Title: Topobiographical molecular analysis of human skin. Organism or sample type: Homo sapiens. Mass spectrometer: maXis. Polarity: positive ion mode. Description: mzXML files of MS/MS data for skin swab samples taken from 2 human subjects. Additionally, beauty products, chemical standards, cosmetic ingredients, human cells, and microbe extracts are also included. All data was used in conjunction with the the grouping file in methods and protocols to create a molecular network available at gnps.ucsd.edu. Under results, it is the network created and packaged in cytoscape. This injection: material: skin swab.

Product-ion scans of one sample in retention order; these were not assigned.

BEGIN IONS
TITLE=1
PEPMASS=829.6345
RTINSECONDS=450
283.263 100
284.267 27
177.113 13
265.164 11
311.293 8
415.339 7
221.142 6
584.351 6
560.281 5
309.188 5
353.212 5
828.064 5
175.093 5
235.160 5
328.289 5
416.342 5
819.549 5
781.728 4
827.585 4
248.061 4
305.229 4
785.546 4
133.084 4
327.200 4
753.706 4
794.369 4
107.969 4
161.112 4
282.294 4
283.337 4
709.777 4
115.109 4
233.167 4
283.036 4
353.813 4
355.221 4
END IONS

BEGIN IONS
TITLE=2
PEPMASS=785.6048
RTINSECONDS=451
283.263 100
284.267 39
415.335 10
311.297 9
177.111 7
133.087 7
783.514 6
309.192 6
503.385 5
265.164 5
371.331 5
282.755 5
777.991 5
231.189 5
221.137 5
376.241 5
131.073 4
287.151 4
319.743 4
742.520 4
775.044 4
777.492 4
233.067 4
314.870 4
434.750 4
391.199 4
559.291 4
117.088 3
205.142 3
305.156 3
348.270 3
442.223 3
679.373 3
777.431 3
780.533 3
783.402 3
END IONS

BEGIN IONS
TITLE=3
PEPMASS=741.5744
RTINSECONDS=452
283.263 100
284.267 29
311.295 22
133.086 11
177.112 10
327.288 9
214.160 8
285.269 8
561.288 8
319.167 8
300.678 7
145.124 7
356.766 7
415.348 7
739.500 7
109.077 6
199.166 6
203.167 6
243.123 6
347.273 6
371.315 6
461.694 6
499.377 6
533.911 6
577.642 6
131.089 6
202.143 6
269.729 6
694.437 6
732.026 6
241.207 6
327.770 6
341.888 6
115.111 5
201.939 5
425.303 5
END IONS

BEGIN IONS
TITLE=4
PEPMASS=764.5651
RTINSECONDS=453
760.567 100
603.323 61
284.266 59
761.572 59
222.147 51
419.331 51
382.739 49
635.122 49
283.266 47
160.119 45
419.246 45
762.936 45
155.070 43
260.854 43
614.898 43
623.164 43
118.093 41
233.058 41
328.757 41
366.890 41
397.758 41
531.428 41
619.135 41
756.481 41
177.114 39
267.267 39
672.527 39
719.487 39
337.106 37
761.510 37
551.303 33
755.483 33
507.283 29
END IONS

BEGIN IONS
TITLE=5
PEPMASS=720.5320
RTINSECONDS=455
716.475 100
463.254 97
115.109 86
133.088 86
284.697 86
559.283 86
717.462 86
218.097 83
501.423 83
717.545 83
712.444 79
292.842 76
177.116 72
269.723 72
357.326 72
381.942 72
441.224 72
670.993 72
716.529 72
158.085 69
295.191 69
481.262 69
501.356 69
545.411 69
626.692 69
641.964 69
715.796 69
179.101 65
230.214 65
328.750 65
365.121 65
393.198 65
657.900 65
660.462 65
267.154 59
675.488 52
END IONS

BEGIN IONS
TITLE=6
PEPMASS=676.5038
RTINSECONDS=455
419.226 100
374.238 83
365.140 73
366.142 71
543.486 71
311.295 66
416.782 61
133.088 59
305.145 59
331.162 59
386.248 59
668.441 59
673.339 59
117.097 56
672.957 56
396.272 54
600.362 54
170.088 51
381.228 51
175.135 49
204.135 49
422.877 49
612.258 49
612.406 49
673.488 49
673.748 49
674.345 49
365.273 46
598.313 46
337.108 44
655.479 32
END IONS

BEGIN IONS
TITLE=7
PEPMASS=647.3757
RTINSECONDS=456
527.392 100
133.085 80
142.936 68
528.395 56
283.126 46
178.115 44
131.004 39
283.267 39
307.264 39
175.132 37
269.273 37
287.143 37
303.236 37
524.849 37
123.117 36
239.084 36
568.462 36
131.073 34
457.071 34
523.333 34
644.354 34
645.344 34
199.096 32
500.875 32
536.712 32
567.836 32
637.961 32
265.108 31
524.364 29
569.475 29
338.115 24
543.399 24
567.449 22
END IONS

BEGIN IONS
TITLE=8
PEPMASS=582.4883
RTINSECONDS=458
283.264 100
565.432 29
284.265 20
567.445 12
133.088 12
327.196 10
309.188 7
177.111 7
178.115 6
566.442 6
221.139 6
285.273 5
415.327 5
527.225 5
337.101 5
452.771 5
457.772 5
469.106 5
104.136 5
210.115 5
351.924 5
187.023 5
359.822 5
534.341 5
543.917 5
147.053 4
448.268 4
540.053 4
555.206 4
545.879 3
END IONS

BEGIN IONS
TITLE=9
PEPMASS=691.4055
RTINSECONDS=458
571.418 100
287.144 31
611.471 31
572.418 30
283.112 27
239.086 26
265.100 24
591.434 23
463.550 19
177.117 18
574.984 18
629.413 18
527.855 17
557.358 17
573.425 17
651.932 17
272.161 16
285.271 16
571.357 16
612.430 16
612.469 16
142.932 15
164.075 15
190.127 15
250.233 15
441.951 15
689.474 15
133.026 14
241.245 14
391.290 14
397.322 14
611.413 13
527.378 11
587.412 10
590.433 10
688.529 10
END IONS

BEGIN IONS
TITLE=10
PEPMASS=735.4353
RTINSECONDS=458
615.441 100
616.449 28
634.458 26
243.118 16
117.092 16
633.460 16
239.085 15
635.458 14
612.490 14
631.445 14
571.409 12
435.302 12
195.069 11
212.131 11
617.448 11
655.443 11
133.084 11
223.082 11
300.375 11
395.734 11
177.114 10
331.206 10
465.343 10
483.253 10
175.130 10
269.247 10
291.204 10
655.504 10
228.988 9
306.289 9
418.225 9
113.062 9
115.111 9
265.110 9
570.682 9
653.258 9
END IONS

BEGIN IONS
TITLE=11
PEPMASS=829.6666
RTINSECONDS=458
173.154 100
231.197 48
309.278 45
115.110 37
175.134 24
232.195 17
289.240 16
310.282 16
463.358 14
349.255 13
174.156 12
311.290 12
166.132 11
291.213 9
249.212 9
561.378 9
117.091 9
221.144 9
233.173 9
343.000 9
99.047 8
101.095 8
119.089 8
235.185 8
249.234 8
425.315 8
670.634 8
189.140 8
217.182 8
243.176 8
290.239 8
308.283 8
365.114 8
692.367 8
161.140 7
247.198 7
END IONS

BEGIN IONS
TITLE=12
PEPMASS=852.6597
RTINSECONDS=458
848.658 100
849.661 44
760.578 42
389.251 19
572.156 18
173.153 18
398.917 16
305.990 15
311.301 15
505.322 15
406.329 14
411.773 14
773.401 14
144.072 13
296.888 13
761.576 13
116.116 13
124.081 12
387.265 12
622.432 12
250.205 12
558.109 12
573.469 12
730.446 12
831.627 12
850.017 10
849.549 9
850.666 9
847.658 8
839.652 8
END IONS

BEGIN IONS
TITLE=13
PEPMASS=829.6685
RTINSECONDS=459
173.153 100
231.195 48
115.111 31
117.089 18
289.237 15
159.137 14
174.158 13
232.199 13
290.241 12
233.175 9
291.219 8
175.135 8
115.078 7
407.294 6
249.200 6
347.276 6
825.449 6
465.335 6
525.277 5
234.179 5
310.284 5
811.572 5
109.100 4
177.145 4
365.725 4
227.207 4
349.259 4
597.492 4
288.183 4
327.770 4
479.118 4
571.271 4
819.005 4
122.100 4
348.293 4
637.494 4
END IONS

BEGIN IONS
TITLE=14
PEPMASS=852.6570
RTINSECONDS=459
848.656 100
849.663 88
760.571 61
174.157 32
847.649 30
839.607 29
232.202 25
613.410 22
834.543 22
262.143 21
310.181 21
171.120 20
173.153 20
209.007 20
214.009 20
603.377 20
748.769 20
782.506 20
841.588 20
850.325 20
387.805 19
470.226 19
647.209 19
697.789 19
752.566 19
283.270 18
563.369 18
633.440 18
848.193 18
91.053 17
233.061 17
348.285 17
660.479 17
675.967 17
743.626 17
830.711 17
END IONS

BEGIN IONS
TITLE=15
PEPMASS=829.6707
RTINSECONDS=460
173.154 100
231.195 59
115.110 49
289.238 26
174.156 25
233.174 14
291.216 13
175.133 10
347.278 9
349.261 8
117.090 7
175.160 7
116.116 7
232.200 7
290.242 7
249.209 6
405.315 6
367.262 5
425.312 4
157.119 4
407.299 4
159.138 4
176.138 4
348.296 4
309.280 4
523.374 4
251.183 4
403.484 4
599.435 3
309.232 3
101.097 3
115.081 3
190.890 3
414.423 3
424.931 3
434.833 3
END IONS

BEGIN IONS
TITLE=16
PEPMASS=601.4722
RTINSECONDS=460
598.487 100
133.084 78
599.489 61
592.927 47
177.110 46
593.431 44
365.137 33
599.430 33
597.030 32
469.127 31
272.702 29
144.074 28
472.327 28
594.419 27
462.861 26
394.742 25
427.297 25
551.305 24
563.004 24
155.095 22
204.191 22
320.177 22
337.104 22
422.255 22
580.134 22
595.902 22
544.375 21
581.468 20
349.255 18
END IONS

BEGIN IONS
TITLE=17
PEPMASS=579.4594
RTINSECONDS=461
570.909 100
571.413 70
133.084 69
571.912 68
177.112 46
573.393 45
577.869 45
574.030 33
117.095 32
244.159 31
562.730 30
224.247 29
573.897 29
89.058 27
158.095 27
320.255 27
514.290 27
576.361 26
107.967 24
266.876 24
272.886 24
443.291 24
497.428 24
209.021 23
238.154 23
245.164 23
305.104 23
333.183 23
408.230 23
413.335 23
425.046 23
569.320 20
END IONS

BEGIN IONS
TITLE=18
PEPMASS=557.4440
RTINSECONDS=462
548.904 100
133.084 63
549.406 45
371.100 35
555.444 29
177.112 25
223.067 25
372.111 25
356.079 21
546.898 20
555.891 20
89.056 19
124.079 19
271.148 19
155.100 18
319.768 18
548.675 18
457.309 17
549.895 17
333.187 17
357.224 17
374.096 17
377.279 17
547.335 17
292.210 16
293.189 16
309.191 16
313.193 16
327.198 16
341.775 16
497.850 16
537.431 16
285.019 15
300.055 15
327.151 15
375.840 15
END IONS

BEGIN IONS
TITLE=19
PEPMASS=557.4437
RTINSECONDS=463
548.898 100
549.402 71
554.417 31
549.900 27
550.409 22
210.115 18
553.025 17
300.903 16
551.374 16
133.084 15
175.096 15
541.338 15
223.150 14
227.204 14
229.075 14
437.280 14
490.698 14
507.357 14
541.375 14
117.088 14
372.103 14
553.408 14
555.422 14
150.012 13
267.004 13
301.065 13
391.187 13
453.211 13
509.424 13
540.376 13
END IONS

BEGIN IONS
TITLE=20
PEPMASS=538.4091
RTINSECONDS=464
535.903 100
535.400 71
526.886 53
133.084 35
527.395 27
527.891 22
529.868 20
536.402 20
529.362 16
177.112 12
377.213 12
530.358 12
307.927 10
102.067 9
340.027 9
240.116 8
287.182 8
319.764 8
535.471 8
265.154 8
314.806 8
407.251 8
415.766 8
510.012 8
513.113 8
288.923 8
414.755 8
528.392 8
530.870 8
107.969 7
274.179 7
300.858 7
317.706 7
406.272 7
427.296 7
452.860 7
END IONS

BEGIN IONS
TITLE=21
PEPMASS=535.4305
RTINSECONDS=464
526.888 100
527.390 54
529.368 44
529.862 28
527.893 21
530.381 21
414.761 19
133.087 15
530.859 15
363.785 14
417.246 13
252.164 13
219.954 11
282.855 11
342.282 11
400.216 11
378.875 11
243.150 10
318.787 10
518.871 10
124.083 10
221.141 10
283.264 10
384.235 9
415.258 9
495.094 9
524.408 9
177.109 9
257.248 9
303.689 9
314.320 9
528.379 9
131.075 8
176.857 8
178.115 8
288.909 8
END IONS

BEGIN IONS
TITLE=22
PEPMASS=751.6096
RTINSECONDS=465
173.151 100
115.112 64
117.091 62
311.292 55
347.280 55
441.227 53
746.030 51
221.144 47
679.482 47
145.121 40
700.454 40
177.151 38
206.080 38
251.174 38
743.076 38
743.978 38
289.244 36
480.403 36
501.338 36
725.167 36
747.768 36
338.102 35
562.802 35
563.495 35
670.505 35
231.198 31
737.570 31
233.172 29
372.241 29
743.552 27
744.064 27
END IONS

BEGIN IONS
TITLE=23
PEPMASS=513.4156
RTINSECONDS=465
504.873 100
505.377 74
507.350 28
505.878 26
507.853 15
157.127 13
133.083 13
502.880 11
506.370 10
99.078 9
227.201 9
461.370 9
89.060 9
313.305 9
389.294 9
317.710 8
386.229 8
501.280 8
293.169 8
295.700 8
384.240 8
395.726 8
111.117 8
363.785 8
505.442 8
276.151 7
392.760 7
476.042 7
483.869 7
225.257 7
257.931 7
341.767 7
413.251 7
504.983 7
508.348 7
END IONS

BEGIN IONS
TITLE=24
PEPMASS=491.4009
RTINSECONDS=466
482.862 100
483.363 75
485.338 64
483.864 24
485.846 15
370.738 12
133.086 12
225.260 11
486.349 11
484.361 11
177.110 9
484.442 9
362.226 8
164.103 8
332.184 8
429.839 8
210.118 8
313.316 8
373.708 8
489.514 8
274.183 7
335.194 7
99.116 7
232.127 7
102.069 7
363.797 7
365.798 7
373.210 7
374.203 7
373.258 6
438.843 6
474.848 6
482.466 6
289.156 6
371.238 6
377.205 6
END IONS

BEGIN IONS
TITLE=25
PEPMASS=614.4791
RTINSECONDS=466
612.488 100
606.430 63
133.085 59
605.934 46
419.227 38
607.437 34
349.188 31
332.785 27
437.232 27
161.119 25
243.157 22
366.768 22
433.276 22
608.933 22
123.117 21
606.546 21
261.133 20
326.717 20
377.206 20
425.329 20
469.209 20
97.101 19
177.114 19
453.329 19
531.800 19
570.782 19
612.893 19
227.171 18
307.146 18
442.244 18
452.927 18
586.088 18
606.972 18
609.407 18
608.421 16
END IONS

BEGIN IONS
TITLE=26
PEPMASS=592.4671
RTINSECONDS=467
583.921 100
584.418 80
133.086 38
586.892 35
177.111 30
365.137 27
586.718 25
590.359 24
95.089 23
575.448 23
589.756 23
102.069 23
307.198 23
274.175 22
442.152 22
146.098 21
131.075 20
233.073 20
446.868 20
459.782 20
485.187 20
137.130 19
155.102 19
289.210 19
585.053 19
590.724 19
111.117 18
280.220 18
118.095 17
144.074 17
277.279 17
458.785 17
582.896 17
585.412 17
589.056 17
END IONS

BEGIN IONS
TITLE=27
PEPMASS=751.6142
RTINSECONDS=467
231.198 100
743.065 73
233.173 64
337.107 62
115.109 59
173.153 56
365.132 56
289.234 45
298.742 39
715.823 39
295.878 38
133.089 36
545.119 36
749.809 36
346.192 35
503.379 35
635.318 35
743.557 35
117.089 33
199.124 33
462.853 33
748.978 33
159.109 32
232.206 32
321.894 32
388.283 32
718.741 32
736.773 32
END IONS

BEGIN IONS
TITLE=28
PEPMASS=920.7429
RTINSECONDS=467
789.991 100
677.981 89
341.933 74
903.660 73
321.922 70
523.945 46
342.918 40
565.958 40
247.936 35
328.958 34
433.943 34
453.943 33
248.923 32
256.967 30
566.963 29
417.388 27
904.666 27
280.976 25
679.078 25
308.217 24
618.191 23
790.983 23
130.991 22
675.983 22
221.136 21
237.970 21
564.000 21
194.974 20
177.113 19
245.941 19
340.930 19
497.956 19
516.276 19
546.059 19
153.005 19
281.192 19
END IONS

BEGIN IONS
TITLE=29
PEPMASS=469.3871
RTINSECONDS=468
460.848 100
463.326 65
461.347 42
463.823 28
462.855 8
351.206 8
340.210 8
416.823 7
461.845 6
377.211 6
463.708 6
120.076 6
364.301 6
298.171 6
276.159 6
340.717 6
349.225 6
426.100 6
452.833 6
133.111 5
168.916 5
258.195 5
295.697 5
313.304 5
340.174 5
344.254 5
357.337 5
440.986 5
429.835 5
461.258 5
462.356 5
466.311 5
332.959 5
463.910 5
177.114 5
351.703 5
END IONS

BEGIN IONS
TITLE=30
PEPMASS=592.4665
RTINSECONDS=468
583.921 100
584.421 65
584.925 49
133.083 40
97.099 37
586.913 35
407.251 25
124.080 23
131.070 23
298.167 23
485.791 23
511.800 23
527.156 22
586.670 22
146.098 21
377.240 21
486.865 21
584.486 21
281.199 20
530.828 20
588.400 20
250.164 19
305.156 19
338.328 19
349.176 19
387.813 19
394.213 19
451.781 19
590.224 19
590.862 19
575.430 18
365.147 17
249.155 16
END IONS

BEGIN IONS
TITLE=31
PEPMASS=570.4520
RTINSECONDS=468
561.912 100
562.413 86
133.086 59
564.887 55
564.385 47
568.443 31
562.903 26
177.114 20
294.884 20
330.045 20
567.054 20
155.100 19
355.194 19
437.266 19
522.865 19
313.284 19
568.006 19
102.063 18
246.838 18
131.070 17
205.105 17
365.145 17
408.270 17
421.333 17
567.282 17
124.076 16
129.982 16
403.236 16
424.882 16
439.255 16
565.365 16
317.971 15
349.203 15
381.822 15
END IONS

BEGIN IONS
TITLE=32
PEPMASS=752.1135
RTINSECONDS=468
173.153 100
749.494 80
117.091 78
487.328 65
743.066 65
353.275 49
418.237 49
101.101 47
691.297 47
750.140 47
174.152 45
236.192 45
442.921 45
643.764 45
749.990 45
552.865 43
731.466 43
744.043 43
159.134 41
206.968 41
483.253 41
595.409 41
743.122 41
115.110 39
324.328 39
337.107 39
656.386 39
END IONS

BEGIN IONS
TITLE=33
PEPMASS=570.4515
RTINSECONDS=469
561.907 100
562.410 57
568.441 37
562.917 33
177.112 31
564.388 20
564.896 20
563.415 18
565.386 16
568.484 14
133.086 13
420.823 13
549.253 12
199.123 11
252.187 11
372.697 11
528.001 11
175.140 11
401.247 11
472.898 11
554.395 11
210.121 10
265.164 10
313.267 10
353.189 10
456.960 10
547.861 10
134.087 10
295.714 10
398.258 10
525.314 10
567.796 10
349.187 9
439.264 9
539.506 9
END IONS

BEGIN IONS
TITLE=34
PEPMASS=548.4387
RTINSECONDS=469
539.896 100
540.397 50
542.377 36
540.898 34
133.087 29
177.113 26
414.768 22
337.097 21
124.079 20
532.392 19
502.942 17
299.731 17
542.874 17
545.866 17
221.138 16
523.290 16
545.369 16
306.742 15
542.462 15
417.229 15
540.025 15
541.407 15
543.400 15
170.883 14
406.757 14
427.312 14
442.838 14
484.727 14
541.037 14
END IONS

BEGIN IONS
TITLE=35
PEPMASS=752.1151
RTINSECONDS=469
173.154 100
115.112 99
233.175 63
743.061 54
365.136 44
429.284 38
547.777 32
108.087 31
231.192 31
388.263 31
117.091 30
540.417 30
151.093 29
524.822 29
115.073 27
345.150 27
384.765 27
175.132 26
291.219 26
366.273 26
744.510 26
750.326 26
620.402 25
656.076 25
680.731 25
740.322 25
749.999 25
END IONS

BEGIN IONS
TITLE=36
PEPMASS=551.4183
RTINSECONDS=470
548.912 100
549.412 92
548.406 82
540.395 45
539.897 31
540.901 29
542.377 24
133.087 22
146.095 16
549.912 16
102.068 15
221.141 13
177.109 11
311.296 10
97.102 9
131.078 9
158.088 9
373.189 9
115.077 9
225.037 9
379.282 9
415.753 9
417.833 9
549.282 9
265.165 8
295.684 8
393.211 8
520.355 8
144.073 8
159.097 8
254.142 8
310.756 8
543.361 8
309.709 8
417.736 8
440.248 8
END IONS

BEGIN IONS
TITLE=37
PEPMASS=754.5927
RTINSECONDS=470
752.075 100
751.573 71
752.576 44
753.078 28
173.153 14
115.112 9
743.575 9
175.133 7
174.154 6
517.899 6
705.853 6
107.961 5
714.851 5
204.152 5
231.192 5
283.260 5
327.749 5
359.261 5
540.339 5
686.783 5
752.827 5
387.273 5
561.105 5
117.087 5
181.089 5
311.226 5
423.245 5
288.129 4
291.219 4
386.307 4
505.098 4
607.315 4
END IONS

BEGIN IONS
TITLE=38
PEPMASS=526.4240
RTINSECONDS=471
517.881 100
518.384 47
518.887 18
133.087 14
520.363 12
520.859 11
392.746 11
521.357 8
177.108 7
524.424 7
519.391 6
254.140 6
519.882 6
111.116 5
384.230 5
393.254 5
395.229 5
523.375 5
365.133 4
509.379 4
223.988 4
339.327 4
465.401 4
384.734 4
124.076 3
133.982 3
178.118 3
187.091 3
313.246 3
442.273 3
473.391 3
END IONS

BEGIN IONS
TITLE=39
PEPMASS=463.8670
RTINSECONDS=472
455.328 100
173.154 63
452.854 62
455.828 60
243.176 54
214.155 47
185.134 38
453.354 36
453.850 32
231.194 32
272.196 29
115.110 27
456.331 23
383.318 19
233.173 18
117.090 17
174.163 16
232.199 14
405.314 14
289.240 13
347.275 13
454.364 13
249.008 11
384.321 11
299.237 11
457.827 10
END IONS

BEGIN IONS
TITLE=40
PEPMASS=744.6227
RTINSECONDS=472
727.560 100
173.152 94
175.131 37
728.562 35
233.173 34
231.193 33
214.152 27
117.092 25
269.718 23
347.284 21
729.588 21
212.182 21
313.313 21
203.167 20
284.264 20
405.313 20
289.233 19
241.198 18
328.274 18
174.155 17
206.142 16
243.178 15
327.766 14
133.088 14
255.163 14
298.740 14
330.736 14
273.185 13
381.239 13
596.719 13
159.139 13
244.175 13
291.213 13
356.778 13
485.304 13
101.095 12
END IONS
